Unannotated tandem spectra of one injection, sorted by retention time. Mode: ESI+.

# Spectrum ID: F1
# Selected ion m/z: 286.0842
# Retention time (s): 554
# m/z	I [%]
228.115	100
228.084	17
246.052	17
284.325	10
228.804	4
151.014	4
267.800	4
228.993	2

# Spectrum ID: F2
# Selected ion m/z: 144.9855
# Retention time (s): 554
# m/z	I [%]
144.983	100
121.966	100
131.961	53
103.955	32
104.960	2

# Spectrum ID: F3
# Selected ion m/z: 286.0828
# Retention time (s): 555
# m/z	I [%]
228.121	100
268.235	36
154.079	25
262.889	19
126.132	16
229.120	15
284.336	14

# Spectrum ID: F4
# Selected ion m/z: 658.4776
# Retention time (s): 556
# m/z	I [%]
173.151	100
115.115	90
175.134	33
272.203	30
214.157	26
116.114	25
233.164	23
117.097	22
445.300	19
273.211	15
231.187	15
330.245	14
101.096	14
487.349	14
186.138	14
655.498	14
369.260	14
301.727	13

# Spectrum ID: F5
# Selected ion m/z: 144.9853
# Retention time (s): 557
# m/z	I [%]
144.982	100
121.966	61
131.961	43
103.956	21
132.968	2
133.933	1
133.950	1
138.002	1

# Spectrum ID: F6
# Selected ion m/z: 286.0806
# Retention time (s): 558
# m/z	I [%]
228.122	100
82.946	18
229.126	17
80.951	13
121.026	13
284.303	11
284.332	8

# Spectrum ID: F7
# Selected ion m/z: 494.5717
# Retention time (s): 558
# m/z	I [%]
494.568	100
193.125	17
379.188	15
101.073	15
492.427	11
224.129	11
456.378	10
471.789	10
491.563	10
239.031	10
274.797	10
451.988	10
219.157	9
229.128	9
315.133	8
475.403	8
270.308	8
319.805	8

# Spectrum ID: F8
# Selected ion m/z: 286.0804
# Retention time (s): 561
# m/z	I [%]
228.120	100
184.076	15
201.072	14
229.118	13
284.320	7
286.084	3

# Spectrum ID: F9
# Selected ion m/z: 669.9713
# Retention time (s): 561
# m/z	I [%]
669.965	100
272.208	9
283.269	9
214.152	8
371.095	8
256.118	7
667.025	7
173.153	6
666.583	6
269.177	6
430.097	6
667.994	6
387.270	6
335.250	5
625.978	5
506.337	5
231.199	5
347.274	4

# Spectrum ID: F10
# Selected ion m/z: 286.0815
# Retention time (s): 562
# m/z	I [%]
228.119	100
229.123	25
284.287	21
180.095	10
269.152	9
267.232	8
83.058	8
117.835	3

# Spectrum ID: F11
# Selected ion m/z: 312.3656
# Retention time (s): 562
# m/z	I [%]
147.118	100
228.122	95
157.092	94
310.285	90
243.188	81
256.126	73
148.954	20
227.097	20
249.182	16

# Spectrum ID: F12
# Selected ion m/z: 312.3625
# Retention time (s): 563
# m/z	I [%]
312.364	100
310.311	11
268.301	8
119.046	7
295.220	7
257.042	6
250.301	2

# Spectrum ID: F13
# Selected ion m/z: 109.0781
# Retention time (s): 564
# m/z	I [%]
109.080	100
89.012	28

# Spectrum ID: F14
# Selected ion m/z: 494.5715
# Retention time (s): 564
# m/z	I [%]
288.078	100
413.335	96
414.311	88
471.802	74
437.239	72
453.407	72
310.108	71
476.385	71
113.133	67
492.457	64
400.946	59
228.120	56
413.216	49
492.145	44
318.785	41
319.812	37
353.125	37
189.956	35

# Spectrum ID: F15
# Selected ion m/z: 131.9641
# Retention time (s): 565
# m/z	I [%]
121.963	100
126.963	16
103.954	12

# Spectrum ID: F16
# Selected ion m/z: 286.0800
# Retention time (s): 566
# m/z	I [%]
228.121	100
284.332	27
146.066	22
284.190	14
284.290	14
217.888	13
230.129	13
286.080	11

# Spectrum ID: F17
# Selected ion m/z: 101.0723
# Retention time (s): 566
# m/z	I [%]
101.073	100
77.742	4

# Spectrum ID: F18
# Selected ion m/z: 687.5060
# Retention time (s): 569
# m/z	I [%]
173.156	100
115.111	89
347.280	34
371.241	31
231.196	30
289.243	28
685.426	28
243.188	27
272.202	25
115.079	24
173.122	22
214.150	21
81.031	20
117.091	20
233.183	20
387.277	19
269.191	18
231.169	17

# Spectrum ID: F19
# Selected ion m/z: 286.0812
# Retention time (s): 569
# m/z	I [%]
228.117	100
229.132	19
227.019	8
225.153	8
284.332	6

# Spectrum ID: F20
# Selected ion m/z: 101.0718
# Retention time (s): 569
# m/z	I [%]
101.072	100
100.077	45
100.112	19

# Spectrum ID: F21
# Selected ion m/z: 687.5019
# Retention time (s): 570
# m/z	I [%]
173.154	100
115.112	73
117.091	59
272.193	49
175.133	47
101.094	47
289.236	41
685.436	35
214.153	33
228.116	31
174.154	30
347.274	28
301.216	27
291.214	26
388.278	25
81.033	25
313.185	20
648.978	19

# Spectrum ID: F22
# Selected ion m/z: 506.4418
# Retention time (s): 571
# m/z	I [%]
183.207	100
99.119	68
306.215	54
228.119	53
127.144	40
447.419	33
142.168	27
168.174	26
503.336	25
239.254	24
100.114	23
141.167	23
447.401	22
265.186	20
487.008	19
340.292	18
421.230	17
433.183	17

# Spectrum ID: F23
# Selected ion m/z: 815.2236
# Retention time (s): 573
# m/z	I [%]
355.075	100
356.067	71
698.988	51
371.111	50
301.082	50
267.132	45
429.102	43
239.093	42
359.048	41
296.094	39
357.068	38
358.063	37
268.001	36
415.067	36
505.098	36
227.019	35
730.415	34
323.006	34

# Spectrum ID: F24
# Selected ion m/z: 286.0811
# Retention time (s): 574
# m/z	I [%]
228.120	100
202.093	16
229.133	14
174.079	13
228.082	11
284.298	10
284.325	5
245.869	3

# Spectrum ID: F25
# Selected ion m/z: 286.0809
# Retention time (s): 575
# m/z	I [%]
228.121	100
268.288	16
284.307	16
229.132	12
213.103	12
274.241	4

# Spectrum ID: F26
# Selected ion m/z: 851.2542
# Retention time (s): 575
# m/z	I [%]
808.004	100
355.074	98
281.052	81
371.104	63
356.074	55
849.636	45
266.999	45
267.995	45
445.125	45
285.003	44
167.054	43
429.090	37
446.118	35
577.136	33
225.066	30
808.994	30
268.989	29
457.325	27

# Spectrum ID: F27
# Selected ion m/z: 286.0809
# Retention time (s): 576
# m/z	I [%]
228.120	100
229.123	26
245.896	17
227.127	14
80.947	13

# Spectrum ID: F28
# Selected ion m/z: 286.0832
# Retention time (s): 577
# m/z	I [%]
228.124	100
284.297	17
80.948	15
228.173	14
121.069	10
211.125	9
230.106	9
226.100	8
217.889	8
156.987	5
239.163	4
284.332	2

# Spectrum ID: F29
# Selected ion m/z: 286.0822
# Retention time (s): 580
# m/z	I [%]
228.118	100
284.331	10
228.174	10
229.120	9
227.229	9
179.148	8
243.879	8
187.098	7
261.895	4
229.905	2
228.233	1

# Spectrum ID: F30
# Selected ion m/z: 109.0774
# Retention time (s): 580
# m/z	I [%]
109.074	100
80.942	23

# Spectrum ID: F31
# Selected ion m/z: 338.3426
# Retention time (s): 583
# m/z	I [%]
338.347	100
321.311	55
184.062	50
304.307	40
163.156	38
167.042	31
269.270	25
280.058	20
298.139	16
192.178	8

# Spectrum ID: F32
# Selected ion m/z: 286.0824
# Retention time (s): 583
# m/z	I [%]
228.123	100
286.084	18
284.305	17
243.156	16
80.948	15
227.129	12
284.334	10

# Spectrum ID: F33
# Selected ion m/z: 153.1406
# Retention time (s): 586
# m/z	I [%]
153.141	100
136.060	28

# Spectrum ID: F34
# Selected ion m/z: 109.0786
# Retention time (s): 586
# m/z	I [%]
109.076	100
109.394	8

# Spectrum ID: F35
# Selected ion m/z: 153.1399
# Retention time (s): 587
# m/z	I [%]
153.138	100

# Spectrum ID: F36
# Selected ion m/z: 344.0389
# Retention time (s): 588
# m/z	I [%]
228.122	100
181.167	21
341.374	20

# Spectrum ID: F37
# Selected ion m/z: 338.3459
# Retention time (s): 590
# m/z	I [%]
338.344	100
279.279	28
97.065	25
121.108	25
139.116	22
255.123	22
249.098	16
205.196	14
141.049	5

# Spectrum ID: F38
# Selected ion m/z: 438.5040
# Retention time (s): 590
# m/z	I [%]
438.504	100
173.024	19
192.100	14
277.166	11
244.964	9
176.063	9
421.001	9
250.875	8
308.092	8
271.045	5
186.216	3
435.793	3

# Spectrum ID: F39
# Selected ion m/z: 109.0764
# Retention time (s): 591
# m/z	I [%]
109.075	100
98.948	25

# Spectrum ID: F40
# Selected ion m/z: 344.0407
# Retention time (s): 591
# m/z	I [%]
228.117	100
222.034	19
240.989	15
227.018	14
282.980	14
135.116	14
326.104	14
342.157	14
304.979	12
246.160	8
146.893	3
213.907	3

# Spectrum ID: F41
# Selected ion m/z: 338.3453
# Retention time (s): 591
# m/z	I [%]
338.346	100
277.171	41
297.169	35
256.828	34
266.150	34
254.254	31
251.903	31
321.349	29
300.215	28
205.198	27
142.121	25
321.322	24
244.853	23
239.033	23
303.301	23
315.014	22
215.074	21

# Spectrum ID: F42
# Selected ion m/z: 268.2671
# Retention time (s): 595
# m/z	I [%]
268.263	100
125.137	19
148.047	18
208.892	16
97.103	15
82.950	15
226.216	12
226.258	11
228.153	4
228.137	3

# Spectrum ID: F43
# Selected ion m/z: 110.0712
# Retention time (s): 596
# m/z	I [%]
110.075	100
100.951	36
82.939	28
80.944	26
101.019	6

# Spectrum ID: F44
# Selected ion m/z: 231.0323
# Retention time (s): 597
# m/z	I [%]
171.994	100
231.029	22
158.975	21
173.991	14
148.977	11
172.992	6
130.966	5
160.968	5
192.004	4
150.979	4
189.019	4
162.988	3
156.889	3
181.005	3
183.003	2
191.012	2
180.010	2
214.090	2

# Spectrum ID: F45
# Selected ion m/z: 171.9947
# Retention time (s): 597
# m/z	I [%]
171.993	100
131.928	92
148.977	61
130.932	49
149.940	34
158.974	29
150.980	24
88.954	18
149.042	16
138.946	15
148.947	13
113.071	13
160.958	13
162.988	13
159.972	11
141.962	10
152.156	10

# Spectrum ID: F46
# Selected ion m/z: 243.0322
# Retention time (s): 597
# m/z	I [%]
243.034	100
202.997	78
217.867	38
202.008	32
137.959	28
158.964	25
159.967	25
218.016	23
235.871	21
161.960	19
144.986	18
215.159	16

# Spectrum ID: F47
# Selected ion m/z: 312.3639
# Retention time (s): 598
# m/z	I [%]
312.362	100
230.894	32
156.889	12
266.910	11
289.927	9
307.956	8
248.901	7
247.900	7
298.892	7
231.881	7
265.912	7
202.895	7
213.869	7
269.918	6
238.212	6
174.903	6
271.917	6
285.889	6

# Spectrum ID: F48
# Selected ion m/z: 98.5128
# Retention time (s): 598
# m/z	I [%]
87.004	100
78.000	43
89.014	8
97.011	8
74.937	8
78.998	7
89.965	5
88.006	5
88.022	5
96.011	5
82.991	3
89.113	3

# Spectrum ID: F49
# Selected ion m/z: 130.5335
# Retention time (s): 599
# m/z	I [%]
111.021	100
110.019	72
113.964	40
100.014	39
99.017	25
119.976	22
121.967	22
126.968	22
90.907	22
115.963	19
122.964	16
116.973	15
124.965	15
91.008	15
118.015	13
98.014	9
95.954	8
90.009	8

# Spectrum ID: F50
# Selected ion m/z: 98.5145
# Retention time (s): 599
# m/z	I [%]
87.005	100
78.000	23
97.010	16
96.012	8
82.999	6
86.007	6
79.000	5
89.006	4
90.008	4
95.989	4
88.002	4

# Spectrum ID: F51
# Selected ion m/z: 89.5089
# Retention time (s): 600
# m/z	I [%]
87.006	100
78.000	24
82.997	15
86.006	7
88.007	5
77.004	3
83.998	2
81.948	1

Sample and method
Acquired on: maXis
Preparation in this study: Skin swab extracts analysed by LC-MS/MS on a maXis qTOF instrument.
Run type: pooled QC
Data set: skin swabs
